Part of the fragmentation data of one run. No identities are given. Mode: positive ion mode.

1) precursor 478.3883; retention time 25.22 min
m/e;Height
157.1046;67
251.0938;82
293.2732;74
337.3466;77
348.1698;80
363.2613;64
365.2553;86
391.3740;89
393.0510;119
415.2785;66
416.4374;76
417.6824;98
418.3759;254
419.2774;218
420.2964;112
421.2168;178
432.4048;71
433.3530;86
434.3616;86
435.2019;93
442.4227;106
443.2918;346
459.4820;324
460.4406;999
461.3177;986
462.2789;63
469.2586;221
470.1060;90

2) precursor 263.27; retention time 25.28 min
m/e;Height
132.1385;999

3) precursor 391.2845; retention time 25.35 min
m/e;Height
72.1010;45
99.1243;35
114.0993;143
149.0121;999
150.0038;466
167.0891;207
168.1331;85
195.1713;67
261.0509;97
262.1889;180
279.1316;466
280.1558;843
329.1343;33
332.1984;64
333.2556;31
334.2019;31
350.1456;32
356.4414;35
357.2978;70
373.2528;91
374.3391;320
375.2166;225

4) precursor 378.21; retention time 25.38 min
m/e;Height
95.0857;443
96.1272;342
99.0444;619
111.1171;354
113.0597;546
115.0758;531
121.1021;384
123.1169;402
126.8870;394
127.0830;369
135.1171;328
159.9779;306
257.1139;350
329.1963;375
360.1212;324
360.2662;999

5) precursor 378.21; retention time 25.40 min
m/e;Height
97.1023;128
101.0161;68
111.0430;73
115.1199;142
121.1433;45
155.1594;65
157.0703;221
171.0156;48
189.1895;44
195.2147;147
196.0203;55
248.1815;85
290.2921;129
301.1968;44
316.2663;80
318.1226;266
319.2450;85
320.0230;71
321.2168;52
332.2544;44
333.2860;53
334.2264;107
336.2463;69
342.2772;97
343.2857;142
359.2917;196
360.2584;999
361.2304;629

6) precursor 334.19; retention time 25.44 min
m/e;Height
97.0647;105
99.0440;198
101.0598;72
104.9922;570
109.1013;95
113.0599;85
115.0754;91
157.0858;72
169.0867;77
215.1281;999
313.0258;61
316.2244;93
334.1906;886

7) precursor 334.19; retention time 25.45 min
m/e;Height
99.0916;127
105.0314;60
109.1372;90
111.0302;66
115.1454;125
123.1378;96
131.0482;72
141.1409;73
149.1702;47
151.1463;109
152.0764;67
157.1534;152
171.1509;149
202.2403;60
203.2544;158
215.1763;614
271.3021;70
273.1935;70
274.1635;257
275.1748;94
276.1291;140
288.2370;66
289.3578;63
292.3070;114
298.3378;75
299.2498;178
316.2073;999
317.2458;908

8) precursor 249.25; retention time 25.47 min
m/e;Height
118.1431;280
132.1492;999
231.1579;145

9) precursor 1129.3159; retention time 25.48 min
m/e;Height
147.0656;164
149.0450;763
167.0554;121
207.0329;135
221.0846;999
222.0851;188
223.0820;129
225.0433;625
239.0950;323
266.9990;164
281.0514;668
282.0517;219
283.0479;146
285.0100;408
286.0096;126
299.0621;567
300.0624;134
341.0182;575
342.0185;256
343.0161;181
355.0704;666
356.0705;299
357.0671;183
359.0286;481
360.0296;201
361.0276;162
400.9853;189
415.0368;232

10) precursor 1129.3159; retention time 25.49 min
m/e;Height
147.0656;150
149.0451;797
167.0555;103
207.0327;149
221.0848;962
222.0850;159
225.0435;714
226.0432;116
239.0955;422
266.9994;219
281.0514;754
282.0529;181
285.0101;488
286.0095;119
299.0622;628
300.0636;205
341.0183;691
342.0185;262
344.9761;167
355.0705;999
356.0711;393
359.0294;659
360.0289;251
400.9853;194
415.0376;234
416.0400;164
429.0891;150
430.0889;126

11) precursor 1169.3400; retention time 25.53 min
m/e;Height
311.3578;47
405.1751;57
524.1851;30
559.5073;33
565.7156;56
622.1684;57
673.8290;51
699.7247;37
761.0463;59
782.0025;36
797.2795;36
819.6824;38
837.5433;44
908.7535;43
924.9175;60
994.9229;48
1007.9636;118
1039.2300;140
1084.3711;44
1095.8744;32
1107.2688;66
1108.7456;39
1126.0532;35
1149.1816;81
1151.6664;159
1152.5524;32
1160.3737;63
1169.3312;999

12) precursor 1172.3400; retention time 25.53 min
m/e;Height
591.9219;55
749.6030;161
868.2654;525
913.4019;257
1008.7708;168
1056.6057;258
1071.7428;184
1078.9623;357
1084.3177;254
1096.5332;381
1112.2173;259
1130.7213;48
1154.3135;999
1155.1193;225

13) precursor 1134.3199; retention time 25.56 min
m/e;Height
268.9854;121
281.0119;226
282.0163;134
283.0155;225
284.0674;124
341.0074;174
342.0071;126
342.9944;230
344.0729;148
345.0622;111
355.0754;479
356.0778;530
357.0636;811
358.0787;427
359.0828;306
360.0610;101
429.0826;375
430.0944;544
431.1057;999
432.0852;661
433.0670;476
434.1152;143
504.1563;138
505.1409;268
506.1098;214
507.0795;202
1116.1357;173
1117.2379;446

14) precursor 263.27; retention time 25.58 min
m/e;Height
132.1386;999

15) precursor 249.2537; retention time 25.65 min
m/e;Height
118.1214;254
132.1316;999
231.1415;139

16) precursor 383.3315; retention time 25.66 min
m/e;Height
123.0856;80
137.1371;61
157.1502;91
183.2171;63
209.1710;51
211.2192;72
225.1941;51
229.1992;50
239.2255;92
247.2253;105
251.2106;73
253.0581;155
267.1656;65
271.3051;71
283.1592;51
295.2501;145
309.1200;116
323.2078;224
325.2282;87
327.0872;324
337.2643;67
347.2823;77
355.3620;51
365.2814;999
366.2611;70

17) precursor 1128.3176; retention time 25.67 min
m/e;Height
147.0662;148
149.0451;722
167.0551;89
206.8280;47
207.0319;129
221.0846;993
225.0433;730
239.0952;410
239.7304;55
266.9989;164
281.0519;744
285.0104;462
295.1043;65
299.0620;696
326.9667;66
341.0180;753
344.9776;173
355.0708;999
359.0290;697
400.9849;236
415.0377;252
418.9935;99
429.0926;195
475.0014;80
687.8632;47
821.1150;53
1008.2905;49
1110.8428;136

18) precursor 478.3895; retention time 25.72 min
m/e;Height
113.0437;23
295.1805;25
347.0857;28
348.3413;33
365.1823;28
375.2141;23
391.2524;34
401.2665;26
403.2599;24
415.3520;35
417.4377;53
418.2914;110
419.2092;123
420.3705;63
421.2398;85
432.3198;27
433.2870;38
434.3142;38
435.3607;43
436.3673;37
442.3853;39
443.3099;103
459.4427;92
460.3841;383
461.2826;495
462.2208;29
470.3784;24
478.3919;999

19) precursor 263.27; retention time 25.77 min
m/e;Height
132.1385;999

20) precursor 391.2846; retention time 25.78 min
m/e;Height
71.0678;201
72.0175;55
113.0895;355
149.0151;999
150.0241;495
167.0180;210
168.0425;96
195.0885;61
261.0422;110
262.2033;163
278.3310;30
279.1990;521
280.1731;911
329.2198;38
332.2062;64
333.1912;48
348.1748;42
350.4097;31
357.2754;52
364.4296;30
373.4046;81
374.3467;422
375.1916;336
384.1100;57

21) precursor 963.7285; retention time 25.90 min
m/e;Height
291.2446;231
347.2801;154
655.5282;999
945.8033;231
946.7998;31

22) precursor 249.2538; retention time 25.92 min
m/e;Height
118.1229;285
132.1018;999
231.1453;122

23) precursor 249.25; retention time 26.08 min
m/e;Height
118.1098;250
132.1626;999
231.1370;142

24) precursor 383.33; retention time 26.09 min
m/e;Height
95.1036;49
123.0695;61
157.1878;72
163.2035;73
225.2812;48
239.1727;79
247.2499;105
253.1656;132
267.2447;48
281.1965;48
295.1730;131
309.2285;84
323.2298;210
325.2171;77
327.1885;303
337.2923;74
341.3358;53
347.2558;50
355.3359;50
365.2943;999
366.2906;90

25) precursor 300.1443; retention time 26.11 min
m/e;Height
199.0998;466
200.0850;334
211.0910;49
212.1967;79
237.0820;43
240.0684;251
241.2437;53
242.1118;60
243.2478;69
254.2932;95
258.1770;132
259.1243;80
268.3255;47
272.2638;85
282.1621;898
283.1524;999

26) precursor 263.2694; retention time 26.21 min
m/e;Height
132.1385;999

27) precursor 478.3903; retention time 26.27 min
m/e;Height
137.1078;53
293.2637;69
309.1266;60
348.2151;63
364.4433;51
365.2562;83
375.3839;62
379.3269;55
390.1801;80
391.2712;74
393.1941;92
415.2745;64
416.3177;56
417.4290;107
418.2361;286
419.1788;298
420.2064;122
421.1700;130
432.4078;52
433.3554;78
434.5028;100
435.3313;65
442.4235;125
443.2424;302
459.4507;302
460.3570;999
461.2832;948
470.3924;60

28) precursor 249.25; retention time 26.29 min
m/e;Height
118.1353;268
132.0833;999
231.1436;106

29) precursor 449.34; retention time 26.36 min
m/e;Height
221.1471;39
239.1357;88
249.1049;32
277.1741;31
289.2622;37
290.3044;97
291.1967;167
299.3346;35
309.3229;84
319.3024;43
335.1892;168
343.4173;42
347.4251;35
349.2031;45
361.4171;89
369.3450;88
375.2221;57
387.3209;53
389.2948;297
391.2800;114
403.3790;111
405.2727;107
413.2506;117
414.2466;31
430.3385;100
431.3464;999
432.2838;179
433.1127;44

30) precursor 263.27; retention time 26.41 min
m/e;Height
132.1385;999

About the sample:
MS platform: LTQ Velos ETD
Study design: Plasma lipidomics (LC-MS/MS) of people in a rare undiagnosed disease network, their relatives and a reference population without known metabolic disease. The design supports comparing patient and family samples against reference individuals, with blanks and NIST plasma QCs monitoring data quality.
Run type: blank
Method: LC-MS/MS lipidomics positive mode
Study: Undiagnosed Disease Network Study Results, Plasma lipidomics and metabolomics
